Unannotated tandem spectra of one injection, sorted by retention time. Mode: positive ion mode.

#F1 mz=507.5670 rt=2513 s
  m/z (Th)     I(rel)
  200.0255          2
  215.0405          3
  227.0831          4
  232.0547          1
  243.0520         24
  244.1075          2
  258.9619          3
  262.1237          1
  287.1294          8
  289.1167          2
  306.0239          1
  317.1758          1
  361.2485          3
  362.1480          1
  377.2112          1
  381.1782        100
  382.1487         16
  421.1958         50
  422.2201         15
  435.2234          1
  449.2719          1

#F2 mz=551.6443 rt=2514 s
  m/z (Th)     I(rel)
  213.1030          6
  215.0539         20
  227.1714          8
  229.0681          4
  243.1167         12
  244.0014          2
  259.0921          6
  260.1679          2
  271.1176         32
  273.0862          2
  287.1016         53
  288.1196          4
  303.1194         11
  306.1497          3
  331.0988         12
  405.2722          3
  425.1847        100
  426.2012         21
  465.2379         95
  466.2222         33
  479.2039          2
  480.2121          2

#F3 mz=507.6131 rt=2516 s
  m/z (Th)     I(rel)
  215.0062          3
  227.0799          2
  232.2106          2
  243.0583         27
  244.1368          3
  259.0496          2
  273.0230          1
  287.1553         13
  289.0728          2
  304.1794          1
  317.1721          1
  331.2421          3
  361.1170          1
  381.1778        100
  382.2037         14
  383.2048          2
  421.1908         38
  422.2134          8
  435.2207          5

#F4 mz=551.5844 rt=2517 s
  m/z (Th)     I(rel)
  213.0200          2
  213.9677          3
  215.0350          7
  227.0857          8
  229.9793          2
  243.0979          6
  259.1076          2
  271.0927         17
  272.1709          2
  287.1245         46
  288.1268          5
  303.0881         10
  315.1419          2
  318.1177          2
  331.1473         12
  425.1978        100
  426.1974         19
  451.1810          3
  465.2376         70
  466.2432         15
  479.2514          7
  480.2607          2

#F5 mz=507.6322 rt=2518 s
  m/z (Th)     I(rel)
  200.0731          1
  215.0051          4
  216.0104          2
  227.0849          9
  243.1103         19
  259.0207          3
  261.0190          1
  271.0857          1
  287.0697          2
  288.0870          1
  303.2106          1
  332.2110          1
  333.1565          2
  335.2065          2
  336.1481          2
  337.0860          1
  381.1600        100
  382.1703         14
  421.1890         50
  422.1862          9
  423.2185          2
  435.1381          3

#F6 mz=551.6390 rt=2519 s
  m/z (Th)     I(rel)
  212.9891          3
  213.9843          2
  215.0275          8
  227.0339          5
  231.1276          2
  243.0816          6
  244.1909          3
  259.1354          4
  271.1369         19
  287.1271         47
  288.1440          8
  303.1602          6
  304.1030          3
  331.1213          9
  331.3071          2
  425.1996        100
  426.2101         17
  465.2450         94
  466.2287         22
  467.2270          2
  479.2694          5
  494.2853          3

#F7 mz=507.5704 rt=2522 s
  m/z (Th)     I(rel)
  215.0602          6
  227.0752          8
  228.0859          1
  230.1926          2
  243.0969         34
  244.0415          3
  259.1876          4
  262.0540          1
  271.1169          2
  287.0811          5
  316.1794          2
  317.1480          2
  331.2731          2
  335.1359          2
  362.9922          2
  378.1798          2
  381.1494        100
  382.1599          8
  421.1660         40
  422.2056         18
  435.1320          3
  436.1828          2

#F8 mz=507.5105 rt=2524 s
  m/z (Th)     I(rel)
  200.1078          2
  213.0547          1
  214.0007          1
  215.0839          3
  227.0171          4
  243.1111         35
  244.0454          2
  259.1119         11
  287.1266         11
  306.1674          1
  333.2270          2
  348.2255          2
  361.2093          2
  378.1776          3
  381.1894        100
  382.1609         14
  421.2411         46
  422.1694         14
  435.1845          2
  436.3676          2

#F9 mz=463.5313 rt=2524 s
  m/z (Th)     I(rel)
  200.0433          2
  215.0423         14
  217.0233          2
  243.1086          4
  337.1530        100
  338.1122         14
  377.1783         19
  378.1967          5
  391.0938          2

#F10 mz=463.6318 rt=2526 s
  m/z (Th)     I(rel)
  214.0003          2
  215.0608         11
  215.9606          1
  217.0766          2
  231.1485          1
  243.0596          4
  260.0233          2
  262.0676          2
  271.2104          1
  275.1487          3
  304.0629          1
  319.1483          2
  337.1346        100
  338.1385         12
  377.1998         21
  378.0349          1
  391.1711          3
  393.1815          1
  405.0545          1

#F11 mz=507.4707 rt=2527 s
  m/z (Th)     I(rel)
  213.1730          2
  214.0860          2
  214.9955          6
  227.0896          3
  230.1753          2
  232.0541          2
  243.0712         27
  244.0497          3
  259.0618          8
  259.2078          1
  271.1649          3
  273.9918          2
  284.9613          2
  287.1056         13
  288.0950          3
  361.1631          1
  377.3047          1
  381.1656        100
  382.1270         14
  421.1954         50
  422.1500          9
  435.2141          2

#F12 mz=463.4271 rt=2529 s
  m/z (Th)     I(rel)
  200.0487          1
  215.0341         14
  217.0074          5
  231.0473          2
  243.0273          5
  318.1793          1
  337.1418        100
  338.1250          8
  377.1446         26
  378.1768          2
  391.2742          4
  392.2003          1

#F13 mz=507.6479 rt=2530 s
  m/z (Th)     I(rel)
  200.9593          1
  214.1428          2
  215.0934          1
  227.0337          6
  243.0773         21
  245.0695          2
  259.0747         11
  261.0008          3
  287.0911          5
  288.0233          1
  319.1546          2
  335.1212          1
  361.1740          2
  377.2095          2
  381.1506        100
  382.1674         20
  407.0919          2
  421.1958         32
  422.1947          7
  423.1712          3
  435.2307          3
  436.2109          1

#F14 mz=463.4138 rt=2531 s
  m/z (Th)     I(rel)
  200.0363          5
  215.0301         17
  232.0855          3
  243.1072         10
  247.0544          1
  260.1453          2
  262.1795          1
  337.1578        100
  338.1603         13
  377.1940         18
  378.1944          5
  391.0943          3

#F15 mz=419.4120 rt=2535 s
  m/z (Th)     I(rel)
  218.0854          2
  276.0289          2
  292.1141          1
  293.0945        100
  294.1136         10
  319.2109          2
  333.1481         11
  334.1975          3
  347.1482          2

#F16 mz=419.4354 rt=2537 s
  m/z (Th)     I(rel)
  200.0517          1
  231.8045          2
  232.0966          1
  245.0233          2
  282.0233          1
  293.0977        100
  294.1256         18
  319.1171          1
  333.1344         15
  333.6804          1

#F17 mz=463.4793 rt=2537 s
  m/z (Th)     I(rel)
  202.0230          2
  215.0379          6
  243.0850          9
  262.3042          2
  318.0896          1
  337.1375        100
  338.1462         17
  377.1466         18
  378.1323          5
  406.1797          2

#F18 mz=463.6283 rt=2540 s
  m/z (Th)     I(rel)
  200.0741          3
  215.0820         10
  243.1231          7
  260.1479          1
  262.1479          2
  337.1609        100
  338.1416         13
  339.1172          1
  363.1375          2
  377.1628         16
  378.1587          1

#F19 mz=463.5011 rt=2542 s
  m/z (Th)     I(rel)
  215.0013         16
  243.0742          8
  317.0858          1
  319.0547          2
  337.1508        100
  338.1803         14
  363.1755          3
  377.2121         14
  378.2043          3
  391.1783          3
  391.4156          1
  405.2383          3
  420.1794          1

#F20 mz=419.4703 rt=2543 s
  m/z (Th)     I(rel)
  214.0228          1
  231.0541          1
  288.0856          3
  292.1530          4
  293.0804        100
  294.0808         15
  319.1990          2
  333.2000         13
  334.1533          4
  349.2299          2

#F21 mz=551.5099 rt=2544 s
  m/z (Th)     I(rel)
  200.0605          3
  215.0079         13
  229.0578          3
  243.0686         12
  259.0949          4
  271.1164         18
  287.1275         26
  288.1198          6
  290.2419          1
  303.1288         11
  315.0233          1
  317.0853          1
  331.1644         18
  332.1420          4
  334.2418          1
  377.2355          2
  407.2222          1
  425.1862        100
  426.2200         23
  427.1352          2
  465.2317         33
  466.2439          7

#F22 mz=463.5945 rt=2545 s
  m/z (Th)     I(rel)
  215.0775          8
  242.9850          3
  243.1658          3
  246.9918          2
  261.1174          1
  319.1320          2
  337.1284        100
  338.1938         13
  377.1863         12
  378.1734          2
  391.2121          3

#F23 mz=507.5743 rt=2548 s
  m/z (Th)     I(rel)
  200.0478          2
  215.1155          2
  227.0205          2
  228.0620          1
  243.0800         24
  259.0634         10
  287.1130         15
  288.1097          1
  289.0234          1
  319.0793          2
  333.1171          2
  380.1798          1
  381.1710        100
  382.1821         18
  383.1341          1
  421.1891          8
  422.1812          4

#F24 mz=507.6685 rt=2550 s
  m/z (Th)     I(rel)
  200.0650          2
  215.0427          3
  227.0286          3
  231.0233          1
  243.0726         15
  244.1283          1
  259.0896          6
  261.0494          1
  287.1443         10
  288.0850          3
  335.1485          1
  381.1630        100
  382.1815         14
  407.1031          1
  421.1753         11
  422.1494          1

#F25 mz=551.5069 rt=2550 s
  m/z (Th)     I(rel)
  200.0610          2
  213.1318          2
  215.0865         12
  227.0980          4
  229.7453          1
  243.0991          9
  244.0344          2
  257.0547          1
  259.0794          8
  271.1047         19
  272.0245          2
  287.1049         40
  288.0833          4
  303.1253         14
  304.0722          3
  305.1135          2
  331.1692         14
  332.1863          4
  425.1804        100
  426.1707         19
  465.2507         19
  466.1931          3

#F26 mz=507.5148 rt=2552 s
  m/z (Th)     I(rel)
  215.0366          2
  227.0615          1
  230.0440          2
  243.0796         15
  259.0692          4
  261.0944          1
  271.2233          2
  287.1360         11
  288.1111          2
  319.0857          1
  381.1869        100
  382.1743          7
  421.1772          9
  422.1371          3

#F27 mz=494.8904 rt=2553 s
  m/z (Th)     I(rel)
  242.3004         14
  243.2723          3
  268.1946          1
  270.3031        100
  271.2802         11
  272.2233          1
  297.3467          1
  298.3301         27

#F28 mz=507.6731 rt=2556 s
  m/z (Th)     I(rel)
  215.0475          5
  226.9949          1
  228.9297          3
  230.0856          1
  243.0862         26
  244.1152          3
  259.1825          6
  260.1181          3
  261.0682          1
  287.1321          8
  288.1066          6
  304.1805          1
  319.3304          2
  381.1677        100
  382.1713         16
  383.1595          4
  421.1878         11
  422.1233          2
  422.3292          3
  423.0547          2
  450.2426          1
  463.3996          2

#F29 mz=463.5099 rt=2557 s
  m/z (Th)     I(rel)
  215.0655         14
  217.0855          1
  218.0543          1
  243.0604          6
  327.2109          1
  337.1563        100
  338.1557         12
  377.2529          4
  378.1882          1
  419.2109          2

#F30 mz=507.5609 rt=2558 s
  m/z (Th)     I(rel)
  215.0962          4
  227.1006          2
  243.0618         14
  244.0182          2
  259.0567          7
  287.1332         16
  288.0411          3
  319.1255          2
  381.1597        100
  382.1808         21
  421.1841          9

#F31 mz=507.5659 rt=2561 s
  m/z (Th)     I(rel)
  214.1391          1
  215.0679          4
  227.0575          2
  229.0544          1
  230.0543          2
  243.0717         18
  244.0509          2
  256.2427          1
  259.0139          5
  287.0880         12
  304.0544          1
  381.1823        100
  382.1669         20
  421.2515          7
  436.2024          1
  463.3047          3
  465.1174          1

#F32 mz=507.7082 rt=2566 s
  m/z (Th)     I(rel)
  200.0481          2
  214.9747         10
  227.0687          2
  230.1167          1
  243.0880         15
  244.0862          1
  256.3042          1
  259.0770         10
  261.3095          1
  263.1485          1
  270.1620          1
  287.1431          8
  288.0302          1
  319.1259          2
  362.1797          1
  381.1704        100
  382.1651         19
  383.2107          2
  407.0546          1
  421.2239          1

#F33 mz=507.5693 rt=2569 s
  m/z (Th)     I(rel)
  201.1171          2
  215.1025          6
  243.0887         20
  244.0818          1
  259.0641          3
  271.1169          2
  287.1636          9
  352.0229          2
  367.2730          1
  381.1475        100
  382.2094         15
  421.1688          2
  422.0862          2

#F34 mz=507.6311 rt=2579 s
  m/z (Th)     I(rel)
  200.1139          3
  215.0491          5
  218.1168          2
  227.0776         11
  243.0889         33
  256.2802         47
  270.3022         31
  271.1935          6
  279.0547          2
  282.3044          2
  284.2850         36
  287.0925         11
  288.1171          2
  298.3393         40
  339.2106          2
  381.1655        100
  382.1740         25
  417.2108          3
  421.0974          3
  421.3183          2
  434.3359          2
  489.1942          2

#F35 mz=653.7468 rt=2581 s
  m/z (Th)     I(rel)
  215.0786         10
  227.0456          8
  243.1306         24
  257.1125         12
  259.0700          8
  271.1192         32
  287.1297         36
  301.1472          8
  303.1970         10
  315.1383         18
  331.1504         21
  347.1295         16
  359.1822         11
  375.1913        100
  376.1876         17
  391.1972         31
  392.1751         10
  419.1953         20
  513.2708         89
  514.2657         19
  553.3103         59
  554.3168         12

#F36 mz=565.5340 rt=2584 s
  m/z (Th)     I(rel)
  212.9642          4
  215.0585          7
  227.1257          4
  243.0514          6
  259.0887          3
  271.1259         10
  272.1785          1
  287.1201         19
  288.0797          3
  303.1007          7
  305.1418          2
  331.1342         14
  335.1625          2
  358.1177          2
  379.1705          1
  425.1901        100
  426.1748         14
  465.2433         20
  466.2904          7
  505.3454          1
  547.3914          1
  549.2942          2

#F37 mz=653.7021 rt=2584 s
  m/z (Th)     I(rel)
  215.0049          6
  227.1843          8
  243.0883         20
  257.0904          8
  259.0576          6
  271.1271         35
  273.1333          6
  287.1519         40
  301.1311          8
  303.1600         12
  315.1595          9
  331.2014         15
  347.1588         14
  359.1954          7
  375.2027         80
  391.2226         29
  419.2220         39
  420.2800          5
  513.2731        100
  514.3110         16
  553.3121         63
  554.2771         15

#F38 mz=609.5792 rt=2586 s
  m/z (Th)     I(rel)
  213.1046          3
  215.0419          9
  227.0748          8
  229.0491          4
  243.0873         26
  257.0904         15
  259.1137          7
  271.1119         29
  273.0981          8
  287.1241         20
  303.1007          6
  304.1489          3
  315.1347         20
  317.1293          3
  331.2025         67
  332.1619          4
  347.1836         21
  375.1890         24
  469.2330        100
  470.2180         19
  509.3183         39
  510.2790         10

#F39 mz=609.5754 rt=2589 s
  m/z (Th)     I(rel)
  200.0349          3
  213.0557          4
  215.0135          5
  227.0975         11
  229.0482          5
  243.1040         33
  257.1260          4
  259.1238          6
  271.1153         29
  273.1300          3
  287.1050         26
  303.2250          5
  315.1387         12
  318.9839          3
  331.1348         53
  347.1489         13
  375.1766          9
  465.2526          4
  469.2274        100
  470.2481         18
  509.2873         41
  510.2646          9

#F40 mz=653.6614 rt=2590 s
  m/z (Th)     I(rel)
  215.0625          8
  227.1132         12
  243.0872         24
  257.1415          6
  259.0458          7
  271.1351         37
  273.0975          6
  287.1316         32
  301.1008          7
  303.1289          7
  315.1618         18
  331.1526         11
  347.1422         14
  375.1968         86
  376.1854          7
  391.1923         31
  419.1888         25
  513.2721        100
  514.2812         13
  553.3140         57
  554.2823          7
  567.2485          9

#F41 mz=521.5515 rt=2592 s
  m/z (Th)     I(rel)
  227.1414          2
  243.0736         15
  259.0842          4
  261.0005          1
  270.2590          2
  287.0987         10
  296.3327          4
  333.2733          1
  335.1746          1
  363.1557          1
  381.1974        100
  382.1950         14
  419.1483          1
  421.2442          7
  422.1829          3
  503.2968          4

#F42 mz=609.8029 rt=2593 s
  m/z (Th)     I(rel)
  200.0548          4
  213.0836          5
  215.1031         12
  227.0743          9
  243.0878         33
  257.1161          4
  259.1142          9
  271.1234         19
  273.1084          3
  287.1019         15
  303.1657         12
  315.1431         14
  331.1688         59
  332.1868          8
  347.1355         19
  349.1604          6
  361.1707          3
  375.1786         20
  469.1948        100
  470.2579         22
  509.2585         66
  510.2570         20

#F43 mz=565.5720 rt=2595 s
  m/z (Th)     I(rel)
  213.1315          4
  215.0599         10
  227.0923          9
  243.0653         10
  259.0851          4
  271.1239         31
  272.1527          3
  273.0240          2
  287.1372         47
  288.1319          6
  303.1042         17
  304.1691          2
  331.1658         10
  377.1489          2
  405.2233          2
  421.1263          2
  425.2068        100
  426.2071         15
  465.2496         18
  466.2467          6
  467.2604          2
  521.4032          2

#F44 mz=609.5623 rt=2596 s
  m/z (Th)     I(rel)
  200.0733          2
  215.0445          7
  227.0932          7
  229.1320          3
  243.0799         21
  244.0710          5
  257.0633          5
  259.1346          6
  271.1326         23
  273.0945          3
  287.1281         12
  303.1228          8
  315.1466          9
  331.1822         43
  332.1978          3
  347.1448         20
  359.1411          3
  375.1859         17
  469.2476        100
  470.2416         12
  509.2762         57
  510.2475          7

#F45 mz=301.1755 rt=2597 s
  m/z (Th)     I(rel)
  246.0230         71
  266.1167        100

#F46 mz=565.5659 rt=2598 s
  m/z (Th)     I(rel)
  200.1184          4
  213.0508          2
  215.0395          8
  227.0848          5
  229.0747          3
  243.0769          4
  259.0941          5
  271.1310         21
  272.0906          3
  287.0931         44
  288.1536          6
  298.3191          5
  303.1108         10
  318.2495          3
  331.1486          6
  361.2567          3
  425.2076        100
  426.2166         13
  465.2247         29
  466.2486          7
  467.1544          2
  479.2070          2

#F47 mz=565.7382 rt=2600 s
  m/z (Th)     I(rel)
  200.0647          3
  213.0849          3
  215.0985          5
  217.0500          2
  227.1174          5
  243.0739         13
  259.0693          4
  271.1069         23
  273.1061          3
  287.1416         43
  288.1560          2
  303.0886          9
  304.1728          3
  305.0915          2
  331.1660          8
  361.2325          2
  425.1787        100
  426.1863         18
  427.1676          5
  465.2677         41
  466.2422          6
  467.2988          4

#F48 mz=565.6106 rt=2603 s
  m/z (Th)     I(rel)
  200.0544          2
  213.1043          2
  215.0352         10
  229.0441          2
  243.1122          7
  259.1071          5
  267.1375          3
  271.1338         15
  272.1379          3
  287.1350         42
  298.3357          3
  303.1217         11
  317.0502          4
  331.1516         11
  332.1725          4
  333.1865          3
  425.2106        100
  426.1877         15
  465.2553         35
  466.2001         12
  479.2615          6
  480.3064          3

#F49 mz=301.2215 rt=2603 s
  m/z (Th)     I(rel)
  245.0110        100
  245.8050         34

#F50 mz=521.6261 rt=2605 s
  m/z (Th)     I(rel)
  214.1363          3
  215.0192          3
  227.0189          1
  243.0854         29
  244.0765          2
  259.0966         10
  275.0839          1
  276.0232          1
  287.1559         14
  298.3671          1
  317.1793          1
  333.2300          1
  361.0464          3
  364.1482          1
  381.1882        100
  382.2061         14
  421.1718          7
  422.1735          3
  504.2808          1

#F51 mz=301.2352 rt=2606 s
  m/z (Th)     I(rel)
  244.9613        100

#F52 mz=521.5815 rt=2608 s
  m/z (Th)     I(rel)
  213.0870          2
  214.0334          4
  215.0279          5
  227.1048          5
  230.1090          1
  243.0743         31
  244.0767          3
  259.0457          9
  275.1459          2
  287.1256          9
  289.1483          1
  298.3235          1
  317.1075          1
  318.1375          2
  335.0553          1
  361.1780          3
  381.1686        100
  382.1734         18
  421.2083         16
  422.2206          4
  436.1346          1

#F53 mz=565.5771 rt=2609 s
  m/z (Th)     I(rel)
  213.0658          3
  214.0686          3
  215.0182          6
  227.0952          8
  228.9915          3
  243.0946         10
  244.0089          2
  259.0658          3
  271.1243         20
  287.1262         37
  288.1815          3
  298.3357          4
  303.1168         18
  331.1476         13
  361.1434          2
  376.2810          1
  425.2011        100
  426.2321         18
  451.2061          1
  465.2383         39
  466.2604          6
  479.2468          4

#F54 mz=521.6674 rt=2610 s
  m/z (Th)     I(rel)
  213.0625          2
  214.0524          2
  215.0380          5
  227.1122          9
  229.0768          1
  243.1104         24
  259.0595          8
  260.0613          1
  267.2108          2
  287.1171          5
  289.1407          2
  290.9920          1
  298.3095          3
  317.1794          2
  362.2198          1
  381.1710        100
  382.1736         16
  383.2555          2
  421.1959         18
  422.1898          4
  435.2532          3
  449.1484          1

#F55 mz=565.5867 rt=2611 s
  m/z (Th)     I(rel)
  200.0983          4
  213.1252          3
  214.0257          2
  215.0796         10
  227.0961          4
  243.0849         12
  259.0688          6
  260.0503          3
  271.1102         14
  287.1140         34
  288.1313          5
  303.1357         12
  305.1456          5
  315.1367          3
  317.1169          3
  331.1585         14
  405.1532          3
  425.2062        100
  426.2044         20
  465.2461         32
  466.1840         11
  467.2224          2

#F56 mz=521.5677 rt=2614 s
  m/z (Th)     I(rel)
  200.0637          3
  215.0814          5
  227.0393          2
  243.0727         20
  244.0909          2
  259.0954          9
  270.2957         15
  287.1013         13
  288.0268          2
  288.2194          1
  296.3043          1
  298.3585         26
  381.1844        100
  382.1727         16
  421.1810         16
  422.1867          2
  436.2496          1

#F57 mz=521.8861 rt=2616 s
  m/z (Th)     I(rel)
  214.9521          4
  227.0754          3
  230.0926          4
  243.1410         12
  259.1009          2
  268.2520          4
  270.3194         75
  271.3290          7
  287.1143         11
  288.1613          2
  296.3641          3
  298.3454        100
  299.3504         11
  320.0908          2
  363.1648          3
  381.1393         94
  382.1788         14
  383.2211          3
  421.1830         16
  422.1953          4
  423.2420          2
  436.2208          2

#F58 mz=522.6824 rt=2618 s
  m/z (Th)     I(rel)
  243.0649          2
  268.2583          4
  270.3064         68
  271.3225          9
  296.3227          4
  298.3578        100
  299.3749         12
  381.1849         11
  382.2019          5
  421.2264          2
  422.1793          1
  478.0556          1

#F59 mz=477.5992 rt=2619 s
  m/z (Th)     I(rel)
  215.0562          8
  216.0591          2
  231.9917          2
  243.0968          4
  244.1812          2
  246.0855          2
  261.9459          1
  275.1484          1
  289.1169          1
  333.1888          1
  337.1354        100
  337.7430          2
  338.1526         19
  345.0547          1
  358.0235          2
  377.1491         16
  378.1864          3
  392.2079          2

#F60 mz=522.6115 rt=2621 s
  m/z (Th)     I(rel)
  215.0723          1
  243.0795          3
  259.0400          4
  268.3358          2
  270.3251         88
  271.3272         10
  296.3244          4
  297.2675          2
  298.3119        100
  299.2991         15
  335.1166          1
  381.1634          9
  382.1562          3
  407.1485          1
  421.2038          2
  422.1102          2

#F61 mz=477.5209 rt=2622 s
  m/z (Th)     I(rel)
  215.0926          7
  232.0065          2
  243.1271          4
  336.2037          2
  337.1421        100
  338.1250         12
  377.1408         12
  378.1785          3
  391.2297          1

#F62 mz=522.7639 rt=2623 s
  m/z (Th)     I(rel)
  221.0546          1
  243.0774          4
  270.2899         81
  271.3202         16
  296.3316          3
  298.3159        100
  299.3466          9
  382.1127          1
  504.0552          1

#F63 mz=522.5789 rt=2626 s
  m/z (Th)     I(rel)
  230.0547          2
  243.0548          2
  244.0515          2
  259.1105          1
  268.2725          4
  270.2845         74
  271.2835         15
  287.1305          1
  287.9627          3
  296.3170          6
  297.3198          1
  298.3505        100
  299.3232         18
  381.1274          9
  382.2637          3
  421.2616          3
  422.3231          2
  435.1875          3
  461.3067          1
  505.2734          1

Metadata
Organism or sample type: Salinispora
Acquired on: amaZon X
Preparation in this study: Crude extracts of Salinispora cultures analysed by LC-MS/MS in positive mode on an amaZon X ion-trap instrument.
Material: crude extract of culture
Method: positive mode, amaZon X ion trap
Title: Salinispora species from Brazil
Tags: Salinispora, saliniketal
